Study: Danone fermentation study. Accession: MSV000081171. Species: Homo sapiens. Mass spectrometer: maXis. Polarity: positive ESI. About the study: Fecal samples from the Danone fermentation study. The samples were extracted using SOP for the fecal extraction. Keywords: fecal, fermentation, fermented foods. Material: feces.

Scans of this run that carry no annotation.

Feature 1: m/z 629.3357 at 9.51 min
117.1353, 1 / 215.2281, 1 / 227.0364, 1 / 233.2610, 1 / 305.9898, 1 / 389.4007, 1 / 409.4264, 1 / 447.4676, 1 / 505.5281, 1 / 563.5934, 1 /
621.6545, 1 / 622.6585, 1 / 627.6771, 1 / 629.3365, 100

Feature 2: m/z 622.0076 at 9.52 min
81.0632, 19 / 117.1344, 40 / 247.9213, 22 / 248.2577, 27 / 267.2784, 33 / 351.3605, 20 / 447.4675, 26 / 467.4941, 20 / 563.6025, 19 / 618.9816, 100 /
619.3177, 97 / 619.6072, 41 / 619.6517, 48 / 619.7573, 36

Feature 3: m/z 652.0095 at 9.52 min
227.0356, 4 / 337.2348, 34 / 338.2349, 4 / 628.3195, 4 / 628.6649, 10 / 629.0040, 94 / 629.3369, 100 / 629.6705, 50 / 630.0031, 27 / 630.3359, 5 /
630.6642, 6 / 635.1263, 3 / 648.6796, 6 / 649.7051, 4

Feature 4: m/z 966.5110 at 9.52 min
159.0263, 2 / 227.0371, 13 / 363.0623, 2 / 895.0546, 3 / 901.9392, 2 / 930.9867, 6 / 931.4852, 6 / 931.8641, 2 / 931.9972, 100 / 932.5051, 86 /
933.0078, 50 / 933.5111, 27 / 934.0010, 4 / 966.5086, 5

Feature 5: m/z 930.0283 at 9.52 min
157.1814, 14 / 175.2002, 17 / 227.0394, 27 / 505.5290, 15 / 563.5922, 16 / 621.6523, 23 / 679.7162, 20 / 680.7302, 17 / 737.7815, 24 / 795.8502, 34 /
853.9136, 23 / 901.9445, 14 / 928.5081, 14 / 930.0233, 100

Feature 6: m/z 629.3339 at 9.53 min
186.1945, 1 / 215.2239, 1 / 227.0379, 1 / 244.2578, 1 / 247.9248, 1 / 267.2789, 1 / 305.9845, 1 / 389.3977, 1 / 447.4575, 1 / 621.6567, 1 /
627.6765, 1 / 629.3342, 100

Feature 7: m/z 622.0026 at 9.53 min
99.1176, 29 / 175.2005, 23 / 244.2573, 27 / 267.2769, 46 / 409.4236, 28 / 409.9215, 26 / 438.4524, 31 / 467.4869, 34 / 505.5251, 32 / 618.9771, 85 /
619.3160, 100 / 619.6062, 42 / 619.6497, 69 / 619.9832, 24

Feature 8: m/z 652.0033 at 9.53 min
227.0345, 4 / 337.2328, 32 / 338.2321, 7 / 628.3269, 5 / 628.6446, 4 / 629.0014, 100 / 629.3334, 90 / 629.6684, 67 / 630.0038, 30 / 630.3412, 7 /
630.6644, 3 / 637.6624, 2 / 648.6767, 6 / 649.6569, 5

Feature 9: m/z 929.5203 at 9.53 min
117.1372, 16 / 227.0334, 17 / 389.3973, 15 / 445.4463, 19 / 447.4673, 22 / 505.5237, 38 / 563.5948, 19 / 621.6511, 28 / 679.7195, 33 / 737.7838, 37 /
795.8439, 45 / 853.9091, 22 / 854.9238, 15 / 929.5192, 100

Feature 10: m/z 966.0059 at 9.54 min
159.0250, 4 / 227.0356, 9 / 895.0315, 4 / 930.9848, 6 / 931.4850, 6 / 931.9963, 100 / 932.5035, 87 / 932.7156, 4 / 933.0064, 67 / 933.5038, 27 /
934.0112, 7 / 934.5021, 3 / 961.5035, 4 / 966.0166, 5

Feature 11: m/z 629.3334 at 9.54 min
117.1349, 1 / 186.1926, 1 / 227.0359, 1 / 247.9232, 1 / 305.9871, 1 / 325.3428, 1 / 389.3998, 1 / 409.4256, 1 / 447.4603, 1 / 505.5286, 1 /
563.5975, 1 / 621.6614, 1 / 627.3489, 1 / 629.3341, 100

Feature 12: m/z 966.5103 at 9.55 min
159.0233, 3 / 227.0358, 6 / 895.0517, 3 / 896.0371, 3 / 930.9746, 2 / 931.4973, 4 / 931.9993, 84 / 932.5023, 100 / 933.0019, 53 / 933.5072, 19 /
934.0039, 6 / 934.5052, 2 / 962.0038, 2 / 966.5063, 4

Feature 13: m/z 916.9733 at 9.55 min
99.1171, 11 / 115.1211, 8 / 117.1349, 9 / 215.2286, 12 / 227.0357, 11 / 244.2554, 11 / 302.3251, 8 / 331.3366, 8 / 563.5943, 8 / 679.7189, 9 /
737.7794, 9 / 795.8399, 9 / 893.9482, 8 / 916.9723, 100

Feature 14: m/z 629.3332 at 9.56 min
186.1941, 1 / 227.0350, 1 / 247.9236, 1 / 305.9898, 1 / 389.3937, 1 / 447.4650, 1 / 621.6560, 1 / 627.6826, 1 / 629.3339, 100

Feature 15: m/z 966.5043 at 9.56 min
227.0372, 8 / 338.2314, 2 / 931.4744, 3 / 932.0010, 100 / 932.4999, 88 / 933.0004, 59 / 933.1748, 2 / 933.3892, 2 / 933.5097, 25 / 934.0019, 9 /
934.5031, 2 / 966.5135, 6

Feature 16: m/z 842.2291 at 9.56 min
159.0222, 4 / 227.0366, 13 / 331.3295, 2 / 363.0582, 4 / 496.5219, 2 / 525.5542, 2 / 554.5886, 2 / 635.1119, 2 / 783.4714, 2 / 784.5145, 4 /
838.9882, 3 / 839.9957, 2 / 840.5774, 3 / 842.2347, 100

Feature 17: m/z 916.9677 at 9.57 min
99.1175, 9 / 115.1170, 12 / 117.1353, 8 / 273.2906, 12 / 447.4658, 12 / 505.5251, 10 / 563.5887, 8 / 621.6523, 9 / 679.7149, 13 / 737.7791, 16 /
795.8430, 8 / 853.9169, 10 / 911.9800, 8 / 916.9682, 100

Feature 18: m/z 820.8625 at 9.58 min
159.0243, 7 / 227.0380, 8 / 410.9144, 5 / 448.0674, 6 / 764.1350, 5 / 768.8198, 7 / 797.8608, 13 / 798.3215, 5 / 798.8448, 5 / 802.8613, 6 /
816.8660, 8 / 818.8547, 8 / 818.8940, 11 / 820.8690, 100

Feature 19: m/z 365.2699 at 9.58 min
91.0111, 13 / 92.0181, 1 / 159.0230, 12 / 163.0568, 2 / 184.9608, 1 / 198.0525, 1 / 227.0353, 5 / 227.2053, 1 / 228.0402, 2 / 243.1994, 2 /
250.9758, 1 / 363.3350, 1 / 363.3864, 6 / 365.2743, 100

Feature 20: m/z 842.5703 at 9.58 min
87.0766, 3 / 227.0386, 9 / 431.0754, 3 / 467.4886, 3 / 531.0392, 2 / 554.5777, 3 / 567.0950, 3 / 583.6163, 3 / 783.8350, 3 / 784.1760, 4 /
840.2478, 8 / 840.5833, 5 / 840.9230, 5 / 842.5726, 100

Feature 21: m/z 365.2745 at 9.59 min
91.0110, 12 / 159.0242, 5 / 163.0614, 2 / 184.9612, 2 / 189.9353, 1 / 227.0382, 10 / 228.0403, 1 / 243.1914, 1 / 252.9753, 1 / 321.6936, 1 /
340.2459, 1 / 346.2164, 1 / 363.3796, 3 / 365.2743, 100

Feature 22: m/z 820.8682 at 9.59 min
99.1179, 3 / 157.1824, 4 / 159.0262, 6 / 227.0368, 13 / 743.2966, 3 / 764.8113, 3 / 769.3692, 3 / 797.8605, 6 / 798.3521, 6 / 816.8668, 5 /
818.2639, 3 / 818.3723, 5 / 818.8819, 6 / 820.8647, 100

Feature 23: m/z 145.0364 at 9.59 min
122.0119, 100 / 124.0109, 4 / 132.0109, 11 / 145.0360, 28

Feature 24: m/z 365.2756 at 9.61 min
91.0112, 12 / 159.0232, 6 / 190.9694, 1 / 198.0513, 1 / 202.9744, 1 / 227.0376, 8 / 228.0436, 1 / 243.1893, 1 / 299.0790, 1 / 303.0695, 1 /
336.2803, 1 / 347.8473, 1 / 363.3791, 2 / 365.2729, 100

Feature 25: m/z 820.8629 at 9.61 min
184.9481, 3 / 227.0331, 15 / 245.1444, 3 / 403.4037, 3 / 786.8143, 3 / 797.8557, 11 / 798.3619, 9 / 799.3443, 3 / 816.8611, 4 / 817.8691, 4 /
818.2255, 3 / 818.3887, 4 / 818.8956, 7 / 820.8676, 100

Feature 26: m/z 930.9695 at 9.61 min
87.0775, 6 / 117.1378, 7 / 447.4630, 8 / 505.5249, 9 / 563.5843, 8 / 621.6535, 7 / 679.7152, 14 / 737.7803, 11 / 795.8520, 10 / 853.9114, 7 /
907.9702, 9 / 908.4626, 8 / 928.4935, 7 / 930.9736, 100

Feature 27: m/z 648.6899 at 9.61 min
227.0368, 5 / 337.2316, 29 / 338.2332, 5 / 379.0459, 4 / 407.4676, 4 / 617.6498, 4 / 629.0008, 100 / 629.3350, 96 / 629.6688, 42 / 630.0012, 20 /
646.6669, 9 / 647.0181, 5 / 647.1724, 7 / 648.6867, 59

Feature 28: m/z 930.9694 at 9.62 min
87.0767, 3 / 227.0357, 6 / 389.3940, 3 / 447.4617, 4 / 563.5946, 5 / 621.6437, 3 / 622.6567, 3 / 679.7193, 4 / 737.7930, 4 / 907.9642, 7 /
908.4648, 6 / 928.4929, 5 / 928.9977, 10 / 930.9734, 100

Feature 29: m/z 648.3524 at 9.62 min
217.0062, 4 / 227.0344, 5 / 337.2317, 46 / 338.2327, 6 / 467.4883, 5 / 604.1860, 3 / 628.8535, 5 / 628.9982, 75 / 629.3340, 80 / 629.6665, 39 /
629.9937, 8 / 630.3427, 9 / 646.6745, 6 / 648.3520, 100

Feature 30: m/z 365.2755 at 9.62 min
90.9776, 1 / 91.0093, 5 / 124.0862, 1 / 159.0240, 7 / 227.0370, 12 / 228.0481, 2 / 243.1925, 3 / 252.9699, 1 / 297.0168, 1 / 299.0876, 1 /
325.3181, 1 / 363.3157, 2 / 363.3730, 3 / 365.2741, 100

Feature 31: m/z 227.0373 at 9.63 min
84.1109, 3 / 91.0111, 100 / 159.0237, 36

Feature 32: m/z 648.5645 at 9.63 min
99.0964, 2 / 226.9947, 3 / 247.8746, 3 / 267.2300, 2 / 337.1666, 24 / 628.5289, 2 / 628.8788, 28 / 629.2092, 29 / 629.5479, 13 / 629.8842, 10 /
630.2019, 2 / 646.5341, 3 / 647.0488, 4 / 648.5640, 100

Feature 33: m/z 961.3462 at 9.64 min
216.9655, 6 / 226.9888, 6 / 821.6437, 5 / 908.2875, 5 / 930.7908, 17 / 931.2947, 19 / 931.8194, 51 / 932.3154, 44 / 932.8224, 20 / 933.3177, 12 /
958.3640, 6 / 958.8754, 5 / 959.8388, 27 / 961.3516, 100

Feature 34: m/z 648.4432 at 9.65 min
117.0900, 2 / 226.9487, 2 / 313.1960, 2 / 337.1057, 22 / 338.1049, 2 / 612.4271, 2 / 628.0837, 2 / 628.7612, 23 / 629.0940, 16 / 629.4284, 9 /
629.7620, 5 / 646.4269, 4 / 646.9308, 3 / 648.4432, 100

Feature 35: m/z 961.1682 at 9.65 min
226.9487, 7 / 930.6157, 14 / 931.1201, 13 / 931.6448, 31 / 932.1520, 19 / 932.6577, 8 / 957.6805, 6 / 958.1932, 6 / 958.6576, 3 / 958.7004, 5 /
959.1646, 3 / 959.5706, 5 / 959.6509, 17 / 961.1672, 100

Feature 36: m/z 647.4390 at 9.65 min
99.0771, 4 / 158.9639, 5 / 186.1224, 4 / 247.1525, 4 / 267.1803, 3 / 337.1042, 39 / 611.3989, 4 / 621.4332, 4 / 628.7622, 30 / 629.0982, 17 /
629.4306, 4 / 629.7646, 3 / 636.5184, 4 / 647.4384, 100

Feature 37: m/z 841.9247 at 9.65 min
158.9605, 3 / 226.9531, 11 / 331.2067, 3 / 362.9265, 5 / 409.7726, 2 / 430.9173, 2 / 505.3300, 4 / 704.6177, 6 / 705.6213, 5 / 783.8886, 4 /
838.5164, 2 / 839.9389, 6 / 840.2669, 8 / 841.9172, 100

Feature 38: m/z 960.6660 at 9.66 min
226.9486, 5 / 362.9238, 1 / 685.5267, 2 / 821.4932, 2 / 930.6198, 10 / 931.1296, 10 / 931.6393, 10 / 931.7023, 1 / 932.1420, 8 / 932.6494, 2 /
957.6736, 1 / 958.1910, 5 / 958.6913, 5 / 960.6659, 100

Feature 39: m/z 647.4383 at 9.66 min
90.9752, 7 / 117.0897, 8 / 226.9469, 6 / 244.1633, 6 / 247.8297, 9 / 325.2169, 6 / 331.2267, 5 / 337.1032, 32 / 438.2863, 8 / 447.2921, 9 /
505.3294, 6 / 628.7576, 25 / 629.0942, 20 / 647.4362, 100

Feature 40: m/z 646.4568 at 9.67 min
81.0293, 35 / 117.0881, 65 / 226.9513, 36 / 228.8252, 45 / 247.8253, 40 / 267.1788, 49 / 271.1480, 29 / 337.1035, 100 / 389.2475, 51 / 447.3044, 47 /
603.4100, 51 / 621.4200, 44 / 628.7598, 67 / 641.4369, 53

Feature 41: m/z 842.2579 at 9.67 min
226.9508, 7 / 438.2908, 3 / 531.4788, 3 / 583.3923, 2 / 704.6185, 9 / 705.6121, 5 / 737.5023, 2 / 783.1880, 3 / 783.5263, 3 / 839.9396, 6 /
840.2861, 5 / 840.5019, 2 / 840.5958, 5 / 842.2505, 100

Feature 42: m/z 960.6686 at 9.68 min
158.9644, 1 / 226.9489, 2 / 621.4254, 1 / 685.5092, 2 / 686.5284, 1 / 735.4873, 1 / 930.6219, 4 / 931.1254, 6 / 931.6346, 4 / 932.1525, 3 /
958.1844, 3 / 958.6978, 4 / 959.1248, 1 / 960.6707, 100

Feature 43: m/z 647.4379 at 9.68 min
117.0913, 5 / 226.9504, 6 / 247.8296, 6 / 305.8729, 6 / 337.1062, 15 / 363.9142, 6 / 389.2485, 7 / 438.7835, 4 / 447.2979, 6 / 505.3371, 8 /
621.4122, 7 / 628.7579, 7 / 629.0994, 11 / 647.4371, 100

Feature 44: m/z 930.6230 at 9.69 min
87.0441, 2 / 226.9535, 3 / 229.1444, 2 / 881.2617, 1 / 901.6147, 2 / 902.0914, 1 / 907.6234, 4 / 908.1232, 5 / 908.6205, 2 / 909.1277, 2 /
927.7428, 1 / 928.1460, 6 / 928.6447, 5 / 930.6239, 100

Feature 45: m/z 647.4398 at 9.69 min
99.0797, 10 / 186.1276, 8 / 267.1762, 7 / 306.2123, 5 / 337.1041, 34 / 389.2478, 6 / 438.2943, 12 / 447.2937, 7 / 563.3776, 6 / 621.4127, 9 /
628.7576, 5 / 629.1038, 7 / 643.2240, 5 / 647.4381, 100

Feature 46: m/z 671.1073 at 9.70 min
158.9632, 5 / 226.9517, 9 / 273.1714, 3 / 647.4382, 9 / 647.7761, 13 / 648.1135, 67 / 648.4458, 100 / 648.5832, 4 / 648.7789, 52 / 649.1153, 34 /
649.4538, 7 / 652.4319, 3 / 667.4609, 4 / 669.4309, 28

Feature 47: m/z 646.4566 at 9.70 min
81.0302, 41 / 117.0885, 43 / 186.1230, 37 / 244.1681, 58 / 248.1622, 54 / 305.8663, 47 / 331.2092, 38 / 337.1050, 100 / 389.2509, 41 / 447.2984, 50 /
505.3392, 62 / 563.3737, 66 / 621.4163, 81 / 646.4517, 67

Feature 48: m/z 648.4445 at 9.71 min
117.0910, 1 / 186.1256, 1 / 244.1650, 1 / 247.8336, 1 / 267.1796, 1 / 305.8740, 1 / 325.2166, 1 / 337.1037, 4 / 389.2542, 1 / 447.2924, 1 /
563.3806, 1 / 646.4653, 1 / 646.7968, 2 / 648.4451, 100

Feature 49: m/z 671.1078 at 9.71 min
226.9526, 8 / 362.9275, 5 / 647.4382, 11 / 647.7664, 6 / 648.1091, 73 / 648.4431, 100 / 648.6244, 5 / 648.7779, 60 / 649.1133, 19 / 649.4302, 5 /
667.4626, 6 / 668.1238, 6 / 668.4731, 3 / 669.4304, 20

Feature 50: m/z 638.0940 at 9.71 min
117.0928, 20 / 157.1249, 12 / 158.9640, 31 / 226.9516, 46 / 247.8319, 18 / 362.9272, 18 / 380.2441, 12 / 430.9052, 16 / 438.2873, 13 / 467.3095, 12 /
496.3384, 12 / 505.3357, 18 / 635.4612, 14 / 638.0923, 100

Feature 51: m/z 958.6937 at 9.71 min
117.0895, 31 / 226.9494, 49 / 389.2407, 16 / 505.3348, 22 / 563.3713, 20 / 621.4155, 33 / 679.4640, 35 / 737.5123, 33 / 796.5374, 22 / 911.6259, 24 /
930.6158, 37 / 930.6818, 17 / 931.1298, 35 / 958.6970, 100

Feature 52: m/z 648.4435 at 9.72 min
117.0914, 1 / 247.8289, 1 / 267.1783, 1 / 305.8726, 1 / 337.1045, 1 / 389.2502, 1 / 438.2853, 1 / 447.2963, 1 / 505.3322, 1 / 563.3802, 1 /
621.4164, 1 / 646.4455, 1 / 646.7933, 1 / 648.4443, 100

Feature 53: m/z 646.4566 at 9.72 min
81.0315, 76 / 186.1241, 54 / 233.1720, 45 / 247.8311, 50 / 305.8742, 65 / 306.2067, 44 / 337.1032, 51 / 438.2881, 51 / 447.2964, 52 / 467.3017, 62 /
505.3347, 44 / 563.3781, 76 / 621.4207, 100 / 643.2399, 57

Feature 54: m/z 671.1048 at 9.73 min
226.9527, 7 / 647.4465, 9 / 647.7754, 9 / 648.1097, 99 / 648.3459, 3 / 648.4441, 100 / 648.7822, 53 / 648.8766, 3 / 649.1131, 31 / 649.4448, 10 /
649.7858, 7 / 667.7958, 5 / 668.9305, 2 / 669.4402, 13

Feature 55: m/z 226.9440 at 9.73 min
90.9542, 2 / 90.9769, 100 / 91.9812, 3 / 92.9799, 3 / 108.9846, 5 / 136.1098, 2 / 158.9168, 3 / 158.9642, 57 / 184.2016, 2

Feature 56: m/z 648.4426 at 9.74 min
117.0919, 1 / 186.1233, 1 / 247.8292, 1 / 337.1053, 1 / 447.2908, 1 / 505.3363, 1 / 563.3796, 1 / 621.4274, 1 / 646.4508, 1 / 646.7970, 1 /
648.4435, 100

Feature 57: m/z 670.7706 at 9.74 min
158.9622, 4 / 226.9484, 4 / 294.9409, 3 / 647.4346, 6 / 647.7638, 5 / 648.1089, 75 / 648.1907, 3 / 648.4418, 100 / 648.7783, 60 / 649.1169, 36 /
649.4448, 12 / 649.7875, 3 / 667.1247, 2 / 667.2196, 2

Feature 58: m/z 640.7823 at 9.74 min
117.0902, 24 / 247.8312, 17 / 286.8596, 25 / 438.2861, 31 / 496.3307, 16 / 621.4155, 16 / 637.1876, 53 / 637.4366, 30 / 637.6872, 22 / 637.9346, 17 /
638.0965, 69 / 638.4282, 100 / 638.7631, 48 / 639.0953, 20

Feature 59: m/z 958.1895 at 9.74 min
117.0892, 26 / 226.9525, 45 / 273.1714, 23 / 447.2932, 53 / 503.3155, 22 / 505.3326, 44 / 563.3838, 44 / 621.4155, 32 / 679.4581, 58 / 737.5059, 22 /
795.5461, 34 / 796.5406, 36 / 853.5888, 46 / 958.1902, 100

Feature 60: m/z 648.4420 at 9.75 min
117.0909, 1 / 186.1232, 1 / 215.1441, 1 / 247.8300, 1 / 267.1746, 1 / 337.1043, 1 / 447.2904, 1 / 563.3749, 1 / 621.4178, 1 / 646.4574, 1 /
646.7894, 1 / 648.4430, 100
